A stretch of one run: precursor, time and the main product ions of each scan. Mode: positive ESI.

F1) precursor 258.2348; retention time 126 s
* 239.124 999
* 163.071 592
* 237.230 518
* 107.085 500
* 103.074 481
* 89.061 462
* 127.112 444
* 240.149 444
* 164.080 425
* 212.241 425
* 250.166 425
* 199.101 407
* 201.184 407
* 215.193 407
* 223.093 407
* 111.078 389
* 156.054 389
* 219.196 389
* 111.114 370
* 138.066 370
* 149.123 370
* 169.122 370

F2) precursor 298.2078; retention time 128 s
* 257.247 999
* 275.256 465
* 258.249 309
* 276.257 140
* 241.154 115
* 283.169 108
* 135.115 95
* 96.090 89
* 149.024 89
* 220.145 86
* 239.232 86
* 231.170 80
* 109.099 76
* 187.112 76
* 116.995 73
* 148.089 73
* 155.141 73
* 159.003 73
* 239.134 73
* 280.079 73
* 97.096 70
* 131.107 70

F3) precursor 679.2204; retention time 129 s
* 365.135 999
* 337.103 593
* 366.141 306
* 338.106 201
* 339.102 63
* 211.138 45
* 371.090 40
* 489.062 35
* 635.150 35
* 144.083 34
* 163.072 34
* 279.149 34
* 368.141 34
* 599.254 34
* 192.072 32
* 229.038 32
* 381.182 32
* 337.166 31
* 383.144 31
* 385.104 31
* 471.979 31
* 529.113 31

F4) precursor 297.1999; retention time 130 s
* 257.245 999
* 275.253 314
* 241.158 179
* 242.166 120
* 258.249 115
* 239.231 109
* 276.263 109
* 135.118 76
* 267.143 76
* 107.048 73
* 128.062 73
* 237.234 73
* 261.146 73
* 181.046 71
* 113.095 68
* 139.070 68
* 163.070 68
* 173.153 68
* 105.032 65
* 153.124 65
* 240.236 65
* 95.081 62

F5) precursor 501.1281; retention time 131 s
* 177.091 999
* 355.998 837
* 199.061 810
* 498.667 783
* 392.139 756
* 154.090 648
* 348.129 648
* 200.067 621
* 318.666 621
* 492.237 621
* 185.072 594
* 262.046 594
* 309.275 594
* 349.139 594
* 499.196 594
* 177.129 567
* 186.088 567
* 213.959 567
* 239.097 567
* 327.284 567
* 351.092 567
* 405.259 567

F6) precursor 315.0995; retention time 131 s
* 149.057 999
* 105.031 434
* 150.062 183
* 263.091 81
* 181.045 74
* 145.099 71
* 155.104 66
* 205.095 66
* 152.044 63
* 163.045 61
* 167.065 61
* 183.068 61
* 186.085 61
* 106.040 58
* 280.239 58
* 281.099 58
* 283.099 58
* 133.014 56
* 233.221 56
* 282.173 56
* 195.040 53
* 207.128 53

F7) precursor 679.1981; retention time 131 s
* 365.133 999
* 337.103 661
* 366.137 301
* 165.084 107
* 338.105 102
* 367.143 99
* 279.009 81
* 340.119 73
* 547.951 73
* 367.210 71
* 188.073 68
* 261.972 63
* 317.135 63
* 550.555 60
* 150.062 58
* 397.167 58
* 491.095 58
* 406.008 55
* 422.125 55
* 344.149 52
* 380.216 52
* 468.121 52

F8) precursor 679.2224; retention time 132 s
* 365.134 999
* 337.104 637
* 366.136 330
* 338.106 116
* 367.145 74
* 365.072 61
* 547.574 55
* 164.079 50
* 260.924 50
* 263.090 50
* 163.075 48
* 409.179 48
* 507.013 48
* 256.018 46
* 556.238 46
* 676.213 46
* 312.890 44
* 363.236 44
* 496.251 44
* 98.917 42
* 301.171 40
* 315.131 40

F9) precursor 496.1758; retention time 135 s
* 185.079 999
* 227.088 360
* 281.098 323
* 209.078 294
* 299.109 157
* 317.123 126
* 347.131 115
* 153.052 112
* 194.058 97
* 154.059 95
* 197.078 89
* 318.129 82
* 133.048 78
* 186.081 78
* 221.082 73
* 125.060 62
* 282.100 62
* 300.110 62
* 210.085 58
* 170.057 55
* 259.079 53
* 261.102 49

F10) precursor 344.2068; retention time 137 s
* 163.074 999
* 105.031 266
* 164.077 193
* 327.201 164
* 106.041 95
* 177.109 78
* 98.982 58
* 133.082 58
* 251.126 55
* 121.066 53
* 162.064 53
* 325.097 53
* 301.057 51
* 328.209 51
* 329.092 51
* 107.040 49
* 182.050 49
* 193.046 49
* 329.201 49
* 137.056 47
* 158.062 47
* 269.115 47

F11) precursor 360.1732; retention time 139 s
* 163.073 999
* 105.032 206
* 164.076 157
* 343.153 87
* 345.164 44
* 106.037 40
* 344.157 34
* 357.675 31
* 270.170 30
* 321.006 30
* 171.119 29
* 147.038 28
* 303.176 27
* 155.067 26
* 360.176 26
* 116.053 25
* 268.083 25
* 296.196 25
* 335.074 25
* 314.986 24
* 319.075 24
* 99.081 23

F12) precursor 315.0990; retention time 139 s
* 149.059 999
* 105.032 271
* 150.060 227
* 106.035 41
* 251.167 40
* 167.068 37
* 151.041 36
* 96.090 34
* 249.072 34
* 100.083 33
* 272.266 33
* 151.064 32
* 188.040 30
* 299.201 30
* 111.897 29
* 160.143 29
* 216.195 29
* 225.084 29
* 279.130 29
* 290.025 29
* 313.250 29
* 159.113 28

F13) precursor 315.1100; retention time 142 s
* 149.058 999
* 105.032 252
* 150.063 154
* 106.035 91
* 286.087 79
* 163.088 76
* 265.138 76
* 263.141 72
* 151.040 69
* 151.072 69
* 151.106 69
* 194.055 69
* 265.025 69
* 277.172 69
* 299.194 69
* 313.154 66
* 219.087 63
* 155.106 60
* 175.074 60
* 209.049 60
* 256.129 60
* 286.121 60

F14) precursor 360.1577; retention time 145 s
* 163.074 999
* 105.032 508
* 164.077 187
* 106.033 57
* 116.051 55
* 193.118 41
* 209.064 41
* 341.304 41
* 301.135 37
* 166.085 35
* 319.090 35
* 358.270 35
* 162.799 34
* 231.071 34
* 276.068 34
* 300.079 34
* 308.084 34
* 112.080 32
* 127.049 32
* 302.121 32
* 144.970 31
* 197.156 31

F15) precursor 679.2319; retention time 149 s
* 365.134 999
* 337.103 699
* 366.138 223
* 338.110 214
* 344.164 63
* 105.034 60
* 211.003 58
* 187.039 53
* 199.921 53
* 261.105 53
* 365.213 53
* 364.066 51
* 398.167 51
* 183.014 49
* 199.056 46
* 234.094 46
* 249.117 46
* 321.099 46
* 163.073 44
* 193.038 44
* 199.008 44
* 254.103 44

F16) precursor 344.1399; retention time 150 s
* 163.074 999
* 105.033 432
* 164.077 157
* 163.037 119
* 145.051 86
* 193.068 73
* 239.141 73
* 135.097 70
* 181.050 70
* 342.196 70
* 121.061 67
* 129.074 67
* 305.163 67
* 162.938 65
* 182.052 65
* 106.037 62
* 123.005 62
* 159.116 62
* 161.015 62
* 223.128 62
* 327.085 62
* 114.052 59

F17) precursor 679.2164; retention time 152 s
* 365.134 999
* 337.104 451
* 366.138 247
* 338.106 141
* 551.657 51
* 423.159 48
* 225.024 45
* 207.099 43
* 199.053 40
* 221.119 40
* 367.137 40
* 658.290 40
* 181.042 38
* 245.058 38
* 293.073 38
* 201.052 36
* 339.170 36
* 369.369 36
* 441.333 36
* 447.213 36
* 439.156 35
* 459.165 35

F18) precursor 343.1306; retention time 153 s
* 163.074 999
* 105.032 495
* 164.076 153
* 341.188 86
* 181.047 80
* 210.195 62
* 165.107 58
* 225.096 58
* 163.106 56
* 118.073 52
* 178.038 52
* 202.015 52
* 269.106 52
* 311.169 52
* 131.079 50
* 165.056 50
* 165.077 50
* 198.089 50
* 291.194 50
* 106.038 47
* 222.087 47
* 255.090 47

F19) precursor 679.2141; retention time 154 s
* 365.134 999
* 337.103 772
* 366.139 292
* 338.107 219
* 367.139 79
* 505.131 62
* 353.092 48
* 400.372 48
* 413.146 48
* 568.653 48
* 273.044 46
* 309.065 46
* 397.195 46
* 439.152 46
* 303.062 43
* 431.193 43
* 205.095 41
* 279.089 41
* 289.122 41
* 295.051 41
* 316.123 41
* 456.184 41

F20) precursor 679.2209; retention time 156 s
* 365.134 999
* 337.103 583
* 366.136 150
* 338.106 108
* 149.058 84
* 339.175 80
* 367.142 77
* 171.062 62
* 207.102 60
* 482.158 60
* 139.077 57
* 106.037 55
* 164.076 55
* 342.069 55
* 107.036 53
* 305.097 53
* 431.957 53
* 219.072 51
* 249.039 51
* 279.155 51
* 285.694 51
* 314.168 51

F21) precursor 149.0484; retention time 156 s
* 105.033 999
* 93.055 250
* 130.965 221
* 107.046 202
* 132.003 144

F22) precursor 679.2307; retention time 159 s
* 365.133 999
* 337.101 511
* 366.135 254
* 338.106 137
* 265.103 77
* 367.137 63
* 587.640 52
* 105.038 50
* 677.247 50
* 217.082 46
* 251.129 46
* 273.109 46
* 595.124 46
* 106.035 44
* 275.153 44
* 328.094 44
* 518.969 44
* 312.131 42
* 339.107 42
* 335.071 40
* 151.065 38
* 168.038 38

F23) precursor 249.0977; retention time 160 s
* 144.054 999
* 129.072 975
* 128.056 904
* 189.089 832
* 187.076 761
* 141.096 714
* 175.050 666
* 189.042 642
* 103.044 594
* 207.099 594
* 216.075 594
* 141.068 547
* 161.059 547
* 171.067 547
* 185.110 547
* 218.095 547
* 233.091 547
* 202.994 523
* 205.138 523
* 211.005 523
* 230.213 523
* 162.096 500

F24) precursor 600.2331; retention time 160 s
* 249.109 999
* 267.121 393
* 265.103 132
* 250.118 129
* 268.126 117
* 167.068 112
* 199.073 94
* 251.121 90
* 159.078 84
* 365.136 74
* 337.103 72
* 401.159 70
* 157.064 62
* 189.088 59
* 231.101 55
* 188.078 52
* 161.094 47
* 202.066 45
* 219.099 45
* 149.054 44
* 190.064 44
* 366.102 42

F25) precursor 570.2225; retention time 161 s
* 219.099 999
* 237.109 292
* 238.111 285
* 181.047 277
* 187.076 190
* 189.090 171
* 182.050 160
* 343.101 160
* 337.092 140
* 365.138 137
* 159.080 122
* 199.057 122
* 220.105 114
* 527.412 114
* 230.141 110
* 185.053 103
* 167.075 99
* 191.084 99
* 251.025 99
* 325.092 99
* 442.215 99
* 332.162 95

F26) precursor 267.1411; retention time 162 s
* 249.112 999
* 265.138 394
* 265.101 251
* 249.145 240
* 99.045 234
* 250.108 188
* 167.060 177
* 209.118 177
* 233.149 171
* 189.091 166
* 204.078 166
* 229.211 166
* 124.124 154
* 139.110 148
* 157.066 148
* 232.136 148
* 116.070 143
* 172.081 143
* 209.049 143
* 219.028 143
* 132.057 137
* 188.081 137

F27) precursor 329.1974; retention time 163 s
* 149.057 999
* 105.033 373
* 286.277 211
* 137.133 89
* 252.113 72
* 291.160 67
* 153.068 65
* 320.191 65
* 327.148 65
* 156.091 62
* 247.072 62
* 293.087 62
* 167.070 60
* 241.084 60
* 99.109 57
* 244.084 57
* 287.073 57
* 150.055 55
* 166.072 55
* 183.100 55
* 141.068 52
* 180.148 52

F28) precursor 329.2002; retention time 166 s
* 149.058 999
* 105.033 337
* 286.277 177
* 285.281 171
* 327.209 131
* 312.131 99
* 188.078 96
* 304.293 81
* 231.071 78
* 309.104 78
* 198.061 75
* 116.070 70
* 134.027 70
* 295.201 70
* 327.108 70
* 151.070 67
* 153.024 67
* 166.085 67
* 166.123 67
* 169.063 67
* 300.144 67
* 311.194 67

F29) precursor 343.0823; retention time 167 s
* 163.074 999
* 105.031 422
* 181.046 195
* 164.081 178
* 137.059 103
* 325.092 80
* 106.037 66
* 167.137 56
* 265.096 54
* 129.067 52
* 201.040 52
* 123.008 49
* 135.083 49
* 142.024 49
* 159.972 49
* 197.075 49
* 271.060 49
* 299.078 49
* 319.157 49
* 340.339 49
* 341.353 49
* 157.064 47

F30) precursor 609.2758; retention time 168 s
* 267.154 999
* 365.134 208
* 607.214 100
* 268.154 94
* 149.063 77
* 417.153 74
* 283.072 71
* 482.654 68
* 251.082 66
* 262.136 66
* 299.077 66
* 300.168 66
* 383.156 66
* 430.141 66
* 442.124 66
* 518.765 66
* 209.046 63
* 419.157 63
* 421.913 63
* 259.033 60
* 317.139 60
* 367.145 60

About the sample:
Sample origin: Homo sapiens
Instrument: maXis
Preparation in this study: Skin swab extracts analysed by LC-MS/MS on a Bruker maXis qTOF; reference samples (standards, microbial cultures) run in the same way.
Sample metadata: material: skin swab
Dataset: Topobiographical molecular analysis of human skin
